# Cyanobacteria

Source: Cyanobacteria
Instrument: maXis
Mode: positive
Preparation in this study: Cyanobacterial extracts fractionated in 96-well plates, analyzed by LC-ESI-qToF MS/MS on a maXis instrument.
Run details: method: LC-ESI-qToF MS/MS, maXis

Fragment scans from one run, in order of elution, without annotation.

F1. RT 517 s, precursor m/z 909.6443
<peaks>
- 158.965,3
- 226.951,11
- 290.236,4
- 345.115,3
- 425.277,4
- 442.874,3
- 494.268,3
- 506.345,3
- 507.031,3
- 517.060,3
- 519.353,4
- 521.459,3
- 540.926,4
- 577.184,3
- 634.882,3
- 640.916,4
- 652.939,3
- 655.876,3
- 678.023,3
- 756.870,3
- 759.725,4
- 766.482,3
- 771.854,3
- 773.485,3
- 784.779,3
- 792.682,4
- 840.819,3
- 840.969,3
- 848.797,3
- 862.782,5
- 895.818,4
- 904.661,4
- 905.677,5
- 906.648,3
- 907.094,3
- 909.650,100
</peaks>

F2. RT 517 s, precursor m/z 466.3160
<peaks>
- 117.091,8
- 142.058,8
- 142.134,9
- 185.129,8
- 188.085,14
- 231.195,11
- 263.935,7
- 286.875,7
- 302.218,7
- 328.930,9
- 331.215,9
- 335.208,8
- 407.924,11
- 458.481,7
- 463.277,19
- 463.653,7
- 463.771,8
- 464.115,8
- 464.243,8
- 464.313,13
- 464.406,8
- 464.771,9
- 466.317,100
</peaks>

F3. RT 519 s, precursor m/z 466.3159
<peaks>
- 81.086,2
- 101.061,2
- 135.002,2
- 166.099,2
- 173.081,2
- 173.153,2
- 185.132,2
- 186.127,3
- 214.157,4
- 239.234,2
- 243.177,2
- 245.106,2
- 265.967,3
- 269.878,2
- 271.932,2
- 282.071,2
- 315.851,2
- 330.233,2
- 443.300,2
- 446.301,2
- 449.190,2
- 449.351,2
- 463.184,2
- 463.292,5
- 463.775,6
- 464.308,3
- 466.318,100
</peaks>

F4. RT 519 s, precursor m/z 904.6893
<peaks>
- 117.089,20
- 158.962,20
- 173.152,20
- 185.078,25
- 226.953,17
- 288.921,17
- 294.944,20
- 325.042,19
- 345.854,19
- 362.909,20
- 451.983,16
- 453.084,16
- 455.319,18
- 583.252,17
- 628.864,18
- 665.226,24
- 677.002,20
- 702.878,16
- 819.184,16
- 828.719,18
- 833.464,16
- 839.476,16
- 857.468,20
- 860.280,20
- 860.577,17
- 862.926,18
- 886.535,18
- 901.072,17
- 902.518,14
- 904.693,100
</peaks>

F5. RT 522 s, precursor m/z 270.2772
<peaks>
- 58.077,3
- 62.006,3
- 107.089,2
- 128.952,2
- 158.963,3
- 169.044,2
- 179.100,3
- 184.894,3
- 200.196,3
- 223.209,3
- 225.212,3
- 226.216,3
- 234.889,2
- 235.884,3
- 251.106,2
- 251.200,3
- 254.241,2
- 255.074,2
- 268.197,2
- 270.278,100
</peaks>

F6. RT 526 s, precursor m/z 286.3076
<peaks>
- 133.992,3
- 141.993,3
- 179.204,5
- 184.026,4
- 187.103,4
- 197.147,3
- 209.162,4
- 210.127,3
- 215.893,4
- 220.939,4
- 230.227,3
- 253.097,3
- 266.005,3
- 268.253,3
- 271.191,3
- 284.294,31
- 286.309,100
</peaks>

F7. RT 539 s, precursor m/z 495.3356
<peaks>
- 133.086,9
- 149.059,7
- 158.960,12
- 169.995,8
- 173.155,8
- 174.159,9
- 226.952,13
- 267.166,8
- 280.190,8
- 288.920,7
- 289.179,9
- 311.235,9
- 328.872,10
- 330.256,9
- 350.895,11
- 362.919,7
- 447.152,8
- 463.249,8
- 463.965,13
- 464.273,10
- 471.795,8
- 479.426,12
- 492.292,8
- 492.867,10
- 493.216,8
- 493.294,7
- 495.339,100
</peaks>

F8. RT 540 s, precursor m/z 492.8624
<peaks>
- 139.110,90
- 185.135,93
- 214.153,71
- 220.934,78
- 288.921,78
- 290.242,64
- 365.228,72
- 371.837,67
- 390.684,69
- 424.898,79
- 427.290,100
- 427.796,88
- 432.936,62
- 449.368,84
- 481.318,67
- 484.879,84
- 490.329,62
- 491.300,60
</peaks>

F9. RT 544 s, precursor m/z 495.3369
<peaks>
- 117.093,1
- 158.975,1
- 177.118,1
- 185.137,1
- 214.153,5
- 223.093,1
- 226.955,5
- 231.071,1
- 235.191,1
- 243.175,1
- 301.231,1
- 301.729,1
- 312.194,1
- 342.907,1
- 356.911,1
- 362.929,2
- 415.199,1
- 424.350,3
- 425.353,2
- 428.150,1
- 480.799,1
- 484.338,2
- 484.848,1
- 492.862,2
- 493.225,1
- 493.317,2
- 495.341,100
</peaks>

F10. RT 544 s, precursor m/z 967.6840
<peaks>
- 115.084,3
- 158.965,3
- 226.959,4
- 227.956,2
- 242.925,2
- 288.921,4
- 289.233,3
- 400.736,2
- 464.217,2
- 465.213,3
- 489.893,2
- 552.317,2
- 566.883,2
- 609.861,3
- 612.173,3
- 620.811,2
- 685.679,2
- 697.928,2
- 746.839,2
- 762.800,2
- 770.858,2
- 816.642,2
- 871.138,2
- 872.548,2
- 881.850,2
- 887.675,2
- 896.807,2
- 897.856,2
- 935.442,2
- 951.554,2
- 963.740,4
- 965.637,2
- 967.692,100
</peaks>

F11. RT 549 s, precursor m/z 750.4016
<peaks>
- 218.016,5
- 226.945,7
- 249.039,5
- 299.029,6
- 302.180,7
- 307.182,6
- 350.888,5
- 358.147,6
- 455.269,6
- 457.263,6
- 509.468,5
- 521.233,6
- 530.062,6
- 613.445,6
- 633.742,6
- 651.359,5
- 655.301,6
- 683.441,9
- 693.348,9
- 694.342,6
- 695.337,5
- 696.394,5
- 700.902,5
- 708.267,6
- 709.381,100
- 710.383,42
- 711.382,53
- 712.383,14
- 713.394,15
- 735.413,5
- 738.866,7
- 741.173,6
- 746.427,6
- 747.859,5
</peaks>

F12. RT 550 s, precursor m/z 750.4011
<peaks>
- 158.963,3
- 226.943,5
- 226.961,6
- 265.957,3
- 299.125,3
- 344.870,3
- 365.837,3
- 385.229,4
- 414.279,3
- 430.916,3
- 473.920,3
- 505.199,3
- 592.721,3
- 633.445,3
- 671.189,3
- 674.302,3
- 681.785,3
- 691.878,4
- 693.342,5
- 694.344,5
- 695.345,5
- 696.351,4
- 709.380,100
- 709.486,4
- 710.381,28
- 711.377,50
- 711.617,3
- 712.383,18
- 712.785,3
- 713.359,3
- 713.419,4
- 719.496,4
- 736.773,3
- 743.416,3
- 746.621,3
- 750.406,6
</peaks>

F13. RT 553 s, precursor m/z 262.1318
<peaks>
- 172.116,100
- 218.077,73
- 220.931,66
- 224.997,90
- 260.191,77
- 260.239,66
- 262.135,87
</peaks>

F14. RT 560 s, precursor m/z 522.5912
<peaks>
- 173.149,10
- 182.125,16
- 184.890,10
- 214.156,17
- 233.181,14
- 236.166,11
- 252.878,10
- 260.879,12
- 268.305,12
- 270.307,13
- 270.333,11
- 301.221,14
- 308.330,13
- 308.883,11
- 320.858,22
- 385.237,12
- 398.388,10
- 404.906,10
- 411.912,12
- 434.395,11
- 439.145,10
- 458.310,10
- 476.536,13
- 479.259,28
- 480.266,13
- 480.934,12
- 514.361,15
- 520.582,11
- 520.830,16
- 522.596,100
</peaks>

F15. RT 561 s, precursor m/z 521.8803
<peaks>
- 115.108,37
- 115.127,42
- 175.131,69
- 185.136,37
- 214.157,100
- 232.191,31
- 235.188,28
- 243.172,53
- 249.919,30
- 272.201,43
- 301.215,59
- 303.891,28
- 322.225,41
- 359.760,34
- 385.233,34
- 389.242,28
- 389.856,28
- 447.300,28
- 485.344,28
- 489.334,39
- 502.961,30
- 503.325,28
- 513.368,50
- 516.359,37
- 520.304,32
</peaks>

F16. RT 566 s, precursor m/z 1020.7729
<peaks>
- 115.109,35
- 158.962,29
- 173.152,100
- 174.153,35
- 204.083,40
- 216.920,35
- 226.956,57
- 227.946,35
- 235.090,30
- 281.957,35
- 296.295,35
- 343.931,29
- 365.265,35
- 432.977,31
- 500.886,28
- 510.841,33
- 546.005,30
- 547.368,35
- 569.771,30
- 579.365,34
- 649.950,33
- 666.519,35
- 691.500,35
- 773.815,44
- 812.839,28
- 883.243,37
- 906.252,28
- 955.598,36
- 1020.775,74
</peaks>

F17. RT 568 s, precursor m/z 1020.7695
<peaks>
- 115.110,84
- 159.965,57
- 226.952,84
- 257.977,83
- 314.282,55
- 362.930,47
- 365.110,47
- 463.904,55
- 541.879,64
- 566.342,53
- 576.781,83
- 577.503,55
- 601.758,55
- 656.701,57
- 679.811,49
- 744.876,68
- 805.243,47
- 814.719,63
- 826.704,65
- 854.574,64
- 856.210,52
- 921.354,61
- 1010.729,49
- 1018.390,39
- 1020.778,100
</peaks>

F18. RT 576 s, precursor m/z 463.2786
<peaks>
- 158.964,34
- 186.092,39
- 226.950,32
- 242.269,33
- 243.293,49
- 367.799,46
- 385.234,32
- 389.221,34
- 453.253,50
- 460.318,49
- 463.284,100
</peaks>

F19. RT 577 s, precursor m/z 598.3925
<peaks>
- 133.088,9
- 226.953,13
- 233.126,9
- 244.098,8
- 294.940,7
- 354.884,8
- 362.920,11
- 365.231,7
- 380.286,9
- 386.227,13
- 398.897,10
- 424.312,8
- 442.890,11
- 443.229,9
- 462.880,9
- 463.107,8
- 463.934,9
- 464.894,8
- 468.316,11
- 497.423,8
- 499.338,7
- 509.270,10
- 522.336,9
- 528.151,8
- 550.755,9
- 557.774,9
- 587.405,19
- 587.917,7
- 594.923,8
- 595.378,76
- 595.496,7
- 595.845,8
- 595.913,16
- 596.386,37
- 596.610,7
- 598.396,100
</peaks>

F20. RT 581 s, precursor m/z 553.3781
<peaks>
- 117.091,4
- 166.104,4
- 177.110,3
- 200.951,3
- 214.156,9
- 233.172,3
- 272.156,3
- 313.200,3
- 345.921,4
- 351.936,3
- 417.917,4
- 418.857,3
- 418.947,3
- 420.892,3
- 456.301,4
- 487.385,3
- 488.269,3
- 489.347,3
- 525.384,3
- 539.515,4
- 543.396,3
- 549.341,3
- 550.424,3
- 550.629,8
- 550.902,5
- 551.279,3
- 551.356,21
- 551.576,3
- 551.623,4
- 551.835,3
- 553.381,100
</peaks>

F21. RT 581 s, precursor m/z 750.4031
<peaks>
- 200.954,3
- 226.949,3
- 242.921,3
- 295.183,3
- 321.250,4
- 400.162,3
- 442.857,3
- 463.909,3
- 474.956,4
- 514.872,4
- 523.231,4
- 565.060,3
- 566.883,3
- 595.739,3
- 615.363,3
- 631.414,3
- 648.364,4
- 653.309,6
- 683.442,3
- 693.348,6
- 695.361,3
- 696.356,5
- 702.546,5
- 709.380,100
- 709.511,3
- 710.383,57
- 710.465,3
- 710.535,3
- 711.381,74
- 712.387,26
- 713.385,6
- 714.508,3
- 719.849,4
- 747.470,3
- 747.862,4
- 748.875,3
</peaks>

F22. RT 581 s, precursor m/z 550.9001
<peaks>
- 116.113,28
- 119.081,33
- 173.154,100
- 175.142,42
- 213.106,28
- 214.159,35
- 226.952,28
- 236.190,28
- 272.146,33
- 272.199,55
- 278.958,28
- 289.233,30
- 382.397,38
- 414.008,30
- 471.328,30
- 481.882,30
- 503.251,39
- 519.321,41
- 532.382,29
- 542.390,55
- 542.538,32
- 542.884,28
- 546.569,28
- 547.300,33
- 548.506,31
</peaks>

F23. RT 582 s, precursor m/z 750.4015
<peaks>
- 226.954,3
- 265.960,2
- 430.912,2
- 655.313,2
- 693.351,3
- 694.362,2
- 708.977,3
- 709.382,100
- 710.383,36
- 711.379,40
- 712.382,17
- 713.390,7
- 750.396,2
</peaks>

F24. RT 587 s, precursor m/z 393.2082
<peaks>
- 149.022,11
- 150.027,8
- 226.959,11
- 238.148,10
- 316.123,7
- 325.121,7
- 325.164,10
- 347.217,8
- 352.137,7
- 354.153,7
- 362.206,9
- 377.318,7
- 390.133,9
- 390.263,7
- 391.160,10
- 391.203,7
- 393.209,100
</peaks>

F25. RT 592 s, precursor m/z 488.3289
<peaks>
- 55.054,11
- 143.082,9
- 205.126,9
- 210.130,10
- 216.933,12
- 219.906,12
- 226.956,11
- 236.169,12
- 241.109,13
- 243.184,10
- 265.966,14
- 280.903,10
- 282.961,12
- 286.986,11
- 287.138,9
- 336.747,10
- 352.894,16
- 358.255,12
- 375.203,10
- 413.801,10
- 417.859,11
- 418.661,9
- 418.865,10
- 419.256,9
- 420.949,9
- 440.986,11
- 451.112,10
- 477.830,9
- 485.289,28
- 485.792,46
- 485.852,10
- 486.357,18
- 486.390,10
- 486.506,9
- 486.765,14
- 488.331,100
</peaks>

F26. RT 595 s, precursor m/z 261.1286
<peaks>
- 220.922,7
- 259.079,12
- 259.114,14
- 261.130,100
</peaks>

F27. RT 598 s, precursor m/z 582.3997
<peaks>
- 155.061,4
- 158.962,5
- 214.156,4
- 226.951,11
- 233.173,5
- 239.961,5
- 243.174,6
- 272.191,6
- 273.191,5
- 287.219,4
- 308.894,5
- 327.271,4
- 362.934,9
- 378.909,5
- 379.909,9
- 385.832,5
- 411.860,4
- 442.866,7
- 443.908,5
- 446.887,4
- 447.899,4
- 480.991,4
- 502.839,5
- 514.984,4
- 536.527,4
- 545.838,5
- 548.361,4
- 551.324,6
- 551.820,6
- 552.840,4
- 562.574,5
- 579.344,18
- 579.384,4
- 580.017,4
- 580.361,8
- 582.402,100
</peaks>

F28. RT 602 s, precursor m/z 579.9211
<peaks>
- 115.109,42
- 133.087,41
- 173.153,40
- 185.002,43
- 185.137,51
- 214.147,54
- 226.946,100
- 233.180,40
- 243.181,95
- 243.942,52
- 272.205,44
- 289.232,39
- 302.220,43
- 306.899,47
- 405.911,41
- 428.322,46
- 431.913,52
- 442.863,64
- 456.832,55
- 492.552,43
- 511.818,40
- 533.332,40
- 571.413,71
- 571.923,39
- 572.397,54
- 574.341,42
- 576.595,38
- 576.901,56
- 577.852,53
- 578.273,37
- 578.383,38
- 579.927,99
</peaks>

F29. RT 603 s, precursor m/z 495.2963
<peaks>
- 158.965,4
- 226.951,9
- 270.323,3
- 288.928,2
- 289.084,2
- 341.195,2
- 362.184,2
- 362.936,5
- 379.781,2
- 430.915,2
- 433.533,2
- 437.243,2
- 440.673,3
- 463.274,2
- 463.767,3
- 476.327,2
- 492.545,3
- 493.222,2
- 493.311,2
- 493.392,3
- 495.299,100
</peaks>

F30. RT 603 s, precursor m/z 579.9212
<peaks>
- 108.080,30
- 115.115,23
- 129.986,29
- 173.153,37
- 174.161,20
- 214.155,62
- 215.162,18
- 231.197,17
- 239.915,16
- 243.177,22
- 244.175,16
- 272.200,37
- 272.700,17
- 273.201,20
- 278.895,18
- 286.835,18
- 301.211,17
- 402.950,19
- 444.160,16
- 492.552,18
- 498.236,26
- 517.693,17
- 548.413,20
- 571.417,31
- 571.912,27
- 571.974,20
- 572.412,16
- 576.882,17
- 579.924,100
</peaks>

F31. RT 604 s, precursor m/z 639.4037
<peaks>
- 157.081,8
- 158.977,8
- 159.967,8
- 165.026,10
- 174.940,8
- 210.179,8
- 226.946,9
- 261.126,9
- 330.896,8
- 348.803,9
- 437.229,9
- 483.806,9
- 493.281,8
- 493.759,8
- 537.805,10
- 569.310,16
- 570.309,6
- 597.688,8
- 604.608,10
- 605.377,8
- 619.438,7
- 637.381,8
- 639.406,100
</peaks>

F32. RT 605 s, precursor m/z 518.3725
<peaks>
- 161.138,6
- 197.975,5
- 226.956,8
- 245.038,7
- 249.079,5
- 250.070,6
- 279.198,6
- 304.130,7
- 305.131,31
- 306.139,6
- 313.274,6
- 320.856,5
- 351.981,7
- 361.192,33
- 361.245,6
- 362.189,13
- 363.205,5
- 399.796,5
- 402.715,7
- 417.253,27
- 418.254,10
- 440.824,5
- 450.745,5
- 451.372,27
- 452.375,10
- 452.430,7
- 453.379,6
- 470.957,5
- 472.336,5
- 473.316,100
- 474.325,22
- 475.329,7
- 485.287,6
- 494.445,5
- 515.317,6
- 518.374,26
</peaks>

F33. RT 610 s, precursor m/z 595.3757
<peaks>
- 158.961,12
- 166.089,9
- 198.177,7
- 199.094,9
- 226.949,13
- 227.956,7
- 243.117,7
- 286.306,7
- 294.787,6
- 320.861,31
- 327.117,7
- 346.790,7
- 349.175,7
- 374.106,7
- 380.787,8
- 388.865,8
- 391.905,8
- 413.344,7
- 414.770,7
- 427.298,8
- 461.824,7
- 468.529,7
- 480.752,9
- 486.735,7
- 524.814,7
- 525.286,19
- 526.294,10
- 533.320,8
- 556.342,7
- 568.795,9
- 580.378,7
- 592.243,7
- 592.378,7
- 593.370,16
- 593.628,7
- 595.379,100
</peaks>

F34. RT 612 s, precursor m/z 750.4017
<peaks>
- 158.963,4
- 160.066,3
- 226.951,3
- 269.226,4
- 349.201,4
- 387.869,4
- 388.842,3
- 388.869,3
- 401.191,4
- 401.941,3
- 478.120,4
- 575.493,3
- 618.746,3
- 633.426,4
- 636.400,4
- 653.320,3
- 654.374,3
- 656.329,5
- 693.346,4
- 694.337,4
- 695.350,7
- 696.346,3
- 705.838,3
- 708.965,3
- 709.382,100
- 710.381,50
- 710.591,4
- 711.284,5
- 711.380,61
- 711.529,3
- 712.382,23
- 713.377,6
- 746.849,5
- 747.569,3
- 747.667,3
- 747.846,8
</peaks>

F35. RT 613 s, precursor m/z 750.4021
<peaks>
- 160.003,2
- 176.063,3
- 184.078,2
- 200.171,2
- 226.951,7
- 243.931,2
- 270.986,3
- 271.176,2
- 288.916,4
- 324.853,3
- 362.927,3
- 385.240,2
- 401.187,2
- 430.914,4
- 474.930,3
- 526.983,3
- 530.828,3
- 557.884,3
- 654.330,2
- 693.346,7
- 694.353,5
- 695.342,4
- 696.360,4
- 709.237,3
- 709.383,100
- 709.751,3
- 710.383,51
- 710.505,3
- 711.381,76
- 712.384,16
- 713.392,3
- 719.418,3
- 746.856,3
- 747.358,2
- 747.849,5
- 750.403,4
</peaks>

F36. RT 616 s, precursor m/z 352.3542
<peaks>
- 133.055,4
- 157.088,5
- 158.025,3
- 158.982,4
- 171.159,3
- 173.008,4
- 173.141,5
- 185.037,4
- 187.062,3
- 200.864,4
- 227.911,4
- 235.105,3
- 237.050,3
- 268.292,4
- 284.812,4
- 287.174,4
- 298.746,3
- 310.344,4
- 312.331,3
- 314.187,22
- 315.190,5
- 336.955,3
- 339.169,5
- 349.184,9
- 350.142,4
- 350.187,18
- 350.268,3
- 350.342,4
- 352.356,100
</peaks>

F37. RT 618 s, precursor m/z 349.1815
<peaks>
- 81.090,2
- 129.991,2
- 160.134,3
- 215.046,2
- 218.174,2
- 236.925,2
- 279.920,2
- 303.843,3
- 318.393,3
- 320.331,2
- 321.215,2
- 326.045,3
- 347.088,2
- 347.166,4
- 347.219,2
- 347.253,2
- 349.184,100
</peaks>

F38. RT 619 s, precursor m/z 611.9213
<peaks>
- 173.155,7
- 175.138,3
- 200.949,7
- 213.063,3
- 214.148,4
- 221.080,3
- 226.957,4
- 243.092,4
- 243.173,4
- 272.193,7
- 273.205,4
- 289.237,4
- 314.287,4
- 316.209,3
- 330.238,3
- 336.240,4
- 360.274,3
- 456.855,3
- 474.936,3
- 483.755,3
- 494.871,3
- 498.788,4
- 526.298,3
- 540.270,4
- 554.204,3
- 600.418,3
- 600.935,3
- 608.953,12
- 609.346,3
- 609.386,4
- 609.461,6
- 609.940,6
- 610.275,3
- 610.394,9
- 611.924,100
</peaks>

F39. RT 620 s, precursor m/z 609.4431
<peaks>
- 117.087,42
- 173.155,75
- 174.157,46
- 184.891,37
- 185.137,41
- 200.957,38
- 214.154,76
- 226.954,100
- 243.173,59
- 271.133,40
- 274.955,36
- 282.323,41
- 289.234,37
- 313.279,42
- 319.292,38
- 336.933,38
- 339.324,37
- 395.198,43
- 404.921,66
- 430.927,36
- 485.249,49
- 544.075,53
- 574.573,40
- 600.444,75
- 601.453,38
- 606.437,46
- 607.414,72
- 607.881,49
- 609.436,51
</peaks>

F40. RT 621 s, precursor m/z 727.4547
<peaks>
- 158.959,17
- 223.016,8
- 226.948,9
- 252.873,6
- 283.139,9
- 317.899,7
- 320.865,13
- 323.194,9
- 333.246,6
- 351.865,8
- 362.934,16
- 385.180,7
- 430.911,6
- 456.840,6
- 474.986,9
- 490.818,10
- 592.815,8
- 593.823,6
- 595.890,7
- 612.907,9
- 657.374,13
- 658.383,7
- 660.799,9
- 685.423,15
- 685.464,13
- 686.439,11
- 723.527,8
- 725.338,8
- 725.414,7
- 725.558,6
- 727.458,100
</peaks>
